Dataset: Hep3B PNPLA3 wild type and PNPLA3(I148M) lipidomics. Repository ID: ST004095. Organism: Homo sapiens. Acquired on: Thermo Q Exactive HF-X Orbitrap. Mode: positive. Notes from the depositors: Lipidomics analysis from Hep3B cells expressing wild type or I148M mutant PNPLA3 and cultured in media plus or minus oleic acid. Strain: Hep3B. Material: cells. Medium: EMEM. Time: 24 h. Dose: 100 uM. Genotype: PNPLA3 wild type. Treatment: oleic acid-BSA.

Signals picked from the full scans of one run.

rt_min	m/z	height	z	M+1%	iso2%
0.87	217.1046	1.2e7	1	8	1
1.12	460.2690	6.4e7	1	30	5
1.13	432.2379	3.2e7	1	27	5
1.16	415.2113	6.5e7	1	27	4
1.16	459.2488	1.8e7	-	-	-
1.16	437.1932	9.2e6	1	26	6
1.26	244.2060	1.4e7	1	20	-
1.49	365.1359	8.8e6	1	22	3
2.56	496.3396	1.0e8	1	27	5
2.69	464.3582	1.2e7	1	28	5
2.70	529.3993	1.6e8	1	29	5
2.70	528.3933	9.8e6	-	-	-
2.72	522.3557	4.5e7	1	30	6
2.75	487.3524	1.7e7	1	25	5
2.78	480.3085	8.2e6	1	26	5
3.96	524.3711	1.5e8	1	31	6
3.96	546.3529	8.1e6	1	30	-
4.02	482.3241	1.5e7	1	26	5
5.71	391.2839	9.4e7	1	27	4
5.71	413.2659	6.0e7	1	26	4
5.71	803.5428	3.9e7	1	53	16
5.71	429.2400	2.5e7	1	26	6
5.71	454.2925	1.6e7	1	28	5
5.71	798.5874	8.8e6	1	54	16
6.17	701.6191	2.1e7	1	49	21
6.20	681.6505	9.6e6	1	47	12
6.47	745.6566	7.9e6	1	41	-
6.54	681.6505	1.0e7	-	-	-
7.11	701.6192	2.8e7	1	49	-
8.89	339.2893	9.7e6	1	25	3
8.90	838.5592	2.3e7	1	51	15
8.90	385.2735	8.3e6	1	28	4
8.93	675.5435	7.8e7	1	42	10
9.12	778.5378	2.5e7	1	47	13
9.19	701.5591	1.4e8	1	44	11
9.19	678.5067	6.5e7	1	41	11
9.19	723.5409	8.6e6	1	48	11
9.21	736.4908	9.4e6	1	44	13
9.37	762.5065	2.0e7	1	47	13
9.39	804.5536	6.9e7	1	51	14
9.46	704.5223	1.5e8	1	42	-
9.48	754.5378	3.2e7	1	46	-
9.49	926.5749	9.4e6	1	55	19
9.51	706.5286	1.6e7	-	-	-
9.51	726.5044	1.0e7	1	43	-
9.55	808.5120	1.4e7	1	48	14
9.67	834.5276	2.6e7	1	50	15
9.69	752.5199	1.2e7	1	43	-
9.72	876.5594	2.9e7	1	51	17
9.72	599.5032	2.5e7	1	45	10
9.72	859.5328	1.0e7	1	52	16
9.75	738.5062	1.8e7	1	44	12
9.81	689.5591	1.2e8	1	43	10
9.82	730.5380	1.9e8	1	46	12
9.84	902.5752	1.6e8	1	55	16
9.84	625.5189	1.3e8	1	44	11
9.84	885.5486	5.2e7	1	53	16
9.84	907.5304	8.7e6	1	55	20
9.84	575.5032	8.0e6	1	41	9
9.91	784.5122	8.9e6	1	51	15
9.93	792.5535	9.4e6	1	47	-
10.02	692.5224	2.6e7	1	43	10
10.03	756.5535	6.0e7	1	47	13
10.03	810.5276	3.1e7	1	49	14
10.11	1024.6777	2.2e7	1	65	24
10.14	780.5536	2.4e8	1	49	-
10.14	802.5354	1.8e7	1	49	-
10.15	776.5221	7.9e6	1	49	-
10.21	828.5509	1.4e7	1	52	-
10.23	806.5691	2.2e8	1	52	14
10.23	738.5065	4.2e7	1	47	16
10.30	768.5537	1.6e7	1	50	-
10.33	764.5223	1.4e8	1	48	13
10.33	718.5379	5.0e7	1	45	12
10.36	702.6509	8.0e6	-	-	-
10.39	667.6133	1.1e7	1	45	13
10.41	685.6239	5.0e7	1	51	14
10.42	665.6553	1.2e7	1	48	12
10.44	794.5700	1.9e7	1	51	14
10.44	904.5900	1.5e7	1	53	17
10.45	627.5343	1.3e7	1	44	10
10.50	339.2892	6.9e7	1	23	3
10.50	744.5535	5.3e7	1	44	12
10.50	792.5747	4.8e7	1	45	-
10.50	775.5480	1.9e7	1	44	12
10.53	752.5214	9.2e6	1	39	-
10.53	890.5753	8.2e6	1	53	18
10.58	703.6318	9.1e6	1	39	-
10.60	1406.1417	2.0e7	1	82	41
10.64	703.5745	1.5e9	1	44	11
10.64	570.5469	4.8e7	1	41	7
10.64	759.5876	3.0e7	1	47	10
10.66	725.5563	5.3e7	1	44	10
10.67	685.6240	2.7e7	1	54	13
10.67	770.5693	1.4e7	1	51	15
10.67	1509.1357	8.3e6	1	88	48
10.69	828.5507	2.9e7	1	52	13
10.70	806.5690	6.5e8	1	51	15
10.70	1612.1302	8.6e6	1	98	56
10.73	1512.0987	1.0e7	1	93	49
10.76	738.6464	1.5e8	1	48	12
10.78	369.3513	1.7e7	1	33	5
10.79	706.5378	8.3e8	1	43	11
10.79	728.5198	4.5e7	1	41	-
10.81	832.5846	4.5e8	1	53	16
10.81	1412.0680	1.9e7	1	77	39
10.82	854.5665	1.5e7	1	58	18
10.82	1538.1149	1.3e7	1	106	51
10.84	754.5358	1.7e7	1	47	-
10.84	1438.0839	1.1e7	1	99	40
10.85	1470.0524	1.1e7	1	95	38
10.87	764.5220	4.9e8	1	50	13
10.87	623.5029	1.6e7	1	49	12
10.87	700.5727	1.4e7	1	43	-
10.87	1528.0373	1.1e7	1	94	42
10.88	730.5938	2.6e7	-	-	-
10.88	1496.0685	1.7e7	1	90	46
10.88	1554.0530	1.5e7	1	101	50
10.94	729.5902	5.2e7	-	-	-
10.95	790.5378	8.8e8	1	50	14
10.95	1580.0687	3.8e7	1	97	53
10.97	1522.0841	3.2e7	1	93	52
10.97	649.5188	3.1e7	1	50	-
10.97	904.5909	7.8e6	1	53	-
10.98	651.5338	1.4e7	1	42	-
10.98	732.6144	9.0e6	1	40	-
11.00	928.5907	1.8e7	1	63	-
11.06	1464.0999	2.2e7	1	89	39
11.08	732.5536	1.5e9	1	44	11
11.08	782.5692	7.8e8	1	50	14
11.08	1490.1154	2.1e7	1	90	45
11.08	1514.1157	1.8e7	1	100	-
11.08	577.5194	9.5e6	1	39	-
11.10	690.5069	3.3e7	1	41	-
11.17	1540.1317	1.8e7	1	101	49
11.19	808.5848	6.3e8	1	51	15
11.19	836.5433	9.8e7	1	55	17
11.20	880.5905	6.4e7	1	46	17
11.20	863.5634	2.4e7	1	45	14
11.20	1566.1461	1.3e7	1	103	47
11.22	603.5344	7.1e7	1	44	12
11.23	716.5222	6.7e7	-	-	-
11.23	1516.1281	1.4e7	1	86	45
11.25	758.5694	1.1e9	1	48	13
11.25	740.5222	3.0e8	1	45	12
11.25	599.5032	1.6e7	1	51	14
11.26	705.5902	2.7e7	1	50	12
11.26	1498.0844	1.3e7	1	100	46
11.28	1506.0527	1.0e7	1	86	45
11.29	762.5281	4.5e7	1	44	-
11.30	930.6066	7.9e6	1	55	22
11.32	834.6003	4.9e7	1	54	15
11.35	904.5908	2.5e8	1	51	18
11.35	627.5346	2.1e8	1	45	10
11.35	887.5643	8.7e7	1	52	17
11.36	1653.0958	2.6e7	1	106	62
11.38	766.5378	8.2e8	1	50	13
11.38	625.5190	3.4e7	1	42	-
11.38	1532.0695	2.4e7	1	102	50
11.38	1524.1009	1.6e7	1	102	52
11.40	577.5191	2.5e7	1	43	10
11.43	788.5443	6.6e7	1	48	-
11.48	792.5529	1.1e8	1	49	14
11.49	716.5225	7.3e7	1	45	12
11.51	784.5851	6.2e8	1	49	13
11.51	663.4537	1.9e7	1	48	13
11.51	680.4802	8.5e6	1	50	17
11.52	717.5899	2.4e7	1	46	11
11.52	806.5676	2.0e7	1	48	-
11.54	603.5348	2.3e7	1	39	12
11.58	812.5436	1.1e8	1	47	14
11.58	792.5768	8.7e6	1	44	-
11.60	742.5383	2.1e8	1	46	12
11.60	601.5192	1.3e7	1	43	-
11.63	748.5278	2.0e7	1	51	14
11.64	820.5851	1.1e7	1	59	-
11.66	838.5590	3.4e7	1	51	15
11.66	796.5849	1.3e7	1	48	16
11.68	720.5540	1.4e8	1	44	10
11.70	774.5434	1.2e7	1	47	22
11.70	804.5537	8.5e6	1	48	-
11.72	778.5382	2.0e7	1	48	-
11.74	753.6134	7.8e8	1	46	-
11.74	756.6225	1.8e7	-	-	-
11.74	754.5368	9.4e6	1	52	-
11.79	755.6197	9.2e7	-	-	-
11.79	752.6074	5.1e7	-	-	-
11.80	746.5698	3.1e8	1	45	12
11.80	775.5950	2.5e7	1	47	-
11.88	711.5662	2.1e7	1	37	10
11.93	704.5225	1.2e7	1	48	-
11.95	766.5384	8.0e7	1	49	-
11.96	772.5852	2.1e8	1	47	14
11.96	810.6005	1.5e8	1	50	14
11.96	906.6065	2.5e7	1	53	15
11.96	629.5503	2.4e7	1	47	10
11.96	889.5799	8.2e6	1	57	22
11.96	832.5833	7.9e6	-	-	-
11.98	792.5535	4.3e7	1	51	-
12.02	768.5533	1.0e8	1	49	14
12.02	822.6007	8.5e6	1	57	18
12.04	730.5384	3.2e7	1	48	-
12.05	796.5851	2.7e7	1	51	-
12.08	792.5906	8.0e6	1	57	-
12.11	520.5091	6.2e7	1	38	8
12.11	754.5384	6.1e7	1	46	-
12.11	538.5196	5.2e7	1	38	8
12.11	560.5014	2.3e7	1	37	8
12.11	780.5533	1.9e7	1	48	-
12.11	1098.0139	8.9e6	1	92	26
12.15	750.5442	1.2e7	1	50	9
12.17	685.6243	8.5e6	-	-	-
12.20	814.5593	3.2e7	1	53	14
12.20	838.5592	9.8e6	1	50	26
12.28	701.6191	1.5e7	1	48	14
12.34	798.6004	2.1e7	1	50	13
12.37	794.6059	1.3e7	1	55	-
12.37	768.5902	8.2e6	1	50	13
12.39	860.6162	6.2e7	1	56	-
12.40	834.6005	1.5e8	1	52	-
12.40	731.6063	1.5e8	1	47	12
12.40	836.6147	9.3e7	1	47	14
12.40	756.5518	1.8e7	1	51	-
12.43	1468.1313	1.7e7	1	89	44
12.45	734.5694	1.3e9	1	45	11
12.46	1494.1469	5.4e7	1	94	45
12.47	629.5503	1.0e7	1	33	-
12.49	862.6290	1.5e7	1	59	18
12.49	766.7606	1.0e7	-	-	-
12.49	754.4831	1.0e7	-	-	-
12.50	760.5849	3.6e9	1	47	12
12.50	818.5691	3.1e7	1	55	-
12.50	906.6059	8.7e6	1	53	-
12.52	1520.1628	1.3e8	1	95	47
12.53	760.6480	2.0e7	1	42	-
12.56	1552.1312	2.2e7	1	97	48
12.58	792.5531	1.5e8	1	49	15
12.59	1578.1471	9.3e6	1	113	55
12.62	1546.1783	7.7e7	1	98	55
12.66	786.5152	2.2e7	1	47	13
12.66	786.5323	1.8e7	1	42	17
12.66	793.0960	1.2e7	-	-	-
12.66	780.1846	1.2e7	-	-	-
12.69	786.6005	2.8e9	1	49	14
12.69	1572.1945	7.5e7	1	97	49
12.69	808.5826	1.7e7	1	55	-
12.71	1478.1159	8.5e6	1	93	54
12.73	1504.1317	2.7e7	1	103	53
12.73	577.5188	2.3e7	1	47	8
12.73	786.6684	1.4e7	1	59	-
12.75	718.5380	2.6e8	1	43	11
12.75	882.6071	9.3e6	1	55	22
12.79	837.6193	1.7e7	1	30	-
12.79	1462.0848	1.2e7	1	86	35
12.83	1530.1472	4.0e7	1	93	48
12.83	836.6162	3.0e7	-	-	-
12.85	744.5539	1.1e9	1	46	12
12.85	603.5345	7.7e7	1	38	-
12.85	766.5354	9.9e6	1	41	-
12.86	1488.1005	6.0e7	1	90	45
12.89	810.6005	1.9e8	1	51	-
12.92	795.5725	4.2e7	-	-	-
12.92	1512.1005	2.6e7	1	90	41
12.92	983.8749	2.3e7	1	73	27
12.95	816.5762	7.8e6	1	55	-
12.96	1554.1479	2.1e7	1	93	49
12.96	1528.1321	9.3e6	1	91	-
12.98	768.5539	1.1e9	1	49	13
12.98	1536.1010	5.7e7	1	100	56
12.98	627.5347	5.5e7	1	41	12
13.01	790.5606	6.8e7	1	51	14
13.01	820.5847	9.0e6	1	51	15
13.01	1558.0982	8.2e6	1	117	60
13.07	794.5689	8.4e7	-	-	-
13.07	796.5760	1.2e7	-	-	-
13.07	605.5504	1.1e7	1	44	12
13.14	812.6158	8.7e7	-	-	-
13.14	684.5562	2.2e7	1	50	11
13.20	808.5827	2.8e7	1	50	-
13.21	744.5539	1.3e8	1	46	13
13.23	603.5346	8.0e6	1	40	-
13.27	758.2219	9.3e6	1	75	53
13.27	783.5714	7.8e6	-	-	-
13.31	631.5658	1.2e7	1	50	15
13.31	908.6220	1.2e7	1	52	16
13.34	756.5533	7.9e6	1	51	-
13.36	776.5590	1.6e7	1	46	17
13.46	589.4800	2.3e7	1	38	9
13.48	584.5247	1.5e7	1	40	9
13.48	1155.9710	8.8e6	1	73	29
13.54	748.5852	5.9e7	1	43	12
13.54	820.5838	1.1e7	1	56	-
13.55	665.5115	2.1e7	1	46	11
13.57	660.5561	3.8e7	1	46	12
13.57	681.4851	7.8e6	1	46	16
13.58	758.5695	2.3e7	1	43	-
13.58	796.5833	2.0e7	1	47	-
13.60	794.5692	3.0e7	1	53	-
13.60	718.5744	1.3e7	1	42	-
13.61	732.5538	3.7e7	1	47	-
13.63	770.5696	1.2e8	1	49	13
13.64	800.6163	6.4e7	1	52	15
13.66	774.6009	1.8e8	1	48	13
13.66	813.6194	4.3e7	1	29	-
13.66	838.6317	2.6e7	1	52	15
13.66	744.5904	1.5e7	1	45	-
13.67	691.5272	1.0e7	1	47	11
13.69	686.5722	1.7e7	1	47	14
13.72	610.5407	2.7e7	1	46	9
13.72	339.2893	1.1e7	-	-	-
13.72	311.2579	8.1e6	1	20	-
13.73	615.4960	2.8e7	1	44	9
13.73	1208.0032	1.1e7	1	79	36
13.73	631.4700	9.4e6	1	43	13
13.76	752.5592	1.2e7	1	50	11
13.81	864.6479	1.1e7	1	60	17
13.82	782.5689	1.7e7	1	50	-
13.87	548.5403	1.1e7	1	41	-
13.87	566.5508	9.8e6	1	47	10
13.93	636.5564	2.8e7	1	43	10
13.93	641.5117	2.7e7	1	42	12
13.93	657.4857	9.6e6	1	39	13
14.01	720.5901	1.1e7	-	-	-
14.04	746.6057	3.2e7	1	48	-
14.08	796.5849	3.7e7	1	50	15
14.10	846.6007	1.3e7	1	52	18
14.13	770.5697	8.9e7	1	48	-
14.20	785.6534	5.8e7	1	49	15
14.25	810.5985	3.8e7	1	49	-
14.26	759.6377	4.3e7	1	49	12
14.28	822.5998	1.6e7	1	57	-
14.31	763.6042	9.3e7	1	27	6
14.31	836.6140	1.8e7	1	49	-
14.31	720.5539	1.5e7	1	46	12
14.31	784.5842	8.3e6	1	51	-
14.35	814.6320	5.1e8	1	52	15
14.35	762.6008	2.0e8	-	-	-
14.35	772.5852	1.7e8	1	48	-
14.37	811.6687	1.2e8	1	51	15
14.41	788.6165	7.3e8	1	49	14
14.41	605.5503	2.2e7	1	44	12
14.42	746.5697	3.6e8	1	46	13
14.42	1492.1322	1.0e7	1	82	39
14.42	1534.1793	9.4e6	1	100	54
14.42	768.5518	9.4e6	-	-	-
14.48	822.6004	3.6e7	1	53	14
14.51	832.2405	1.4e7	1	79	66
14.51	1150.7828	1.2e7	1	67	25
14.64	796.5848	1.4e7	1	50	-
14.67	785.6533	4.0e7	1	50	15
14.67	798.5994	8.1e6	1	50	-
14.79	840.6473	1.2e7	1	56	15
14.90	1134.7879	2.3e7	1	68	30
14.97	714.6033	1.4e7	1	51	13
14.97	719.5588	1.1e7	1	52	13
14.99	772.5853	2.7e7	1	48	-
15.04	799.6689	4.2e7	1	52	16
15.05	804.5905	9.7e6	1	49	15
15.08	617.5115	4.0e7	1	42	10
15.08	1212.0342	1.6e7	1	86	37
15.08	633.4856	1.2e7	1	45	15
15.09	1108.7719	1.6e7	1	64	25
15.11	612.5562	1.2e8	1	44	10
15.11	313.2736	4.9e7	1	21	2
15.11	577.5191	4.5e7	1	46	9
15.11	1207.0788	1.3e7	1	92	35
15.13	1233.0946	2.3e7	1	79	33
15.13	1238.0500	1.6e7	1	92	40
15.17	638.5719	4.4e8	1	44	10
15.17	339.2893	2.2e8	1	24	3
15.17	603.5348	1.1e8	1	43	10
15.17	1259.1101	3.6e7	1	89	42
15.17	621.5452	1.8e7	1	44	10
15.18	643.5271	6.6e7	1	40	-
15.18	1264.0655	2.6e7	1	86	42
15.18	659.5009	2.0e7	1	46	14
15.22	662.5717	5.6e7	1	45	12
15.23	341.3051	9.4e6	1	28	-
15.23	798.6005	7.8e6	1	48	15
15.25	667.5273	1.6e7	1	51	-
15.35	773.6541	1.0e7	1	47	13
15.41	802.6324	8.4e6	1	53	15
15.53	906.2595	1.3e7	1	87	78
15.63	646.6134	4.7e7	1	48	12
15.63	628.6028	3.9e7	1	44	12
15.63	668.5950	2.7e7	1	47	12
15.63	690.6506	9.9e6	1	45	11
15.66	810.6820	1.6e7	1	49	13
15.73	813.6845	5.5e8	1	54	15
15.75	835.6660	5.3e7	1	54	15
15.78	774.6009	2.9e7	1	49	14
15.79	800.6164	3.8e7	1	52	-
15.84	620.5974	1.0e7	1	48	11
15.84	602.5868	9.3e6	1	48	14
15.91	850.6309	1.2e7	1	66	25
15.93	817.6510	1.7e7	1	30	-
15.97	816.6478	3.3e7	-	-	-
15.97	809.6508	9.7e6	1	51	15
15.99	787.6689	1.2e8	1	50	14
15.99	842.6632	2.7e7	1	54	16
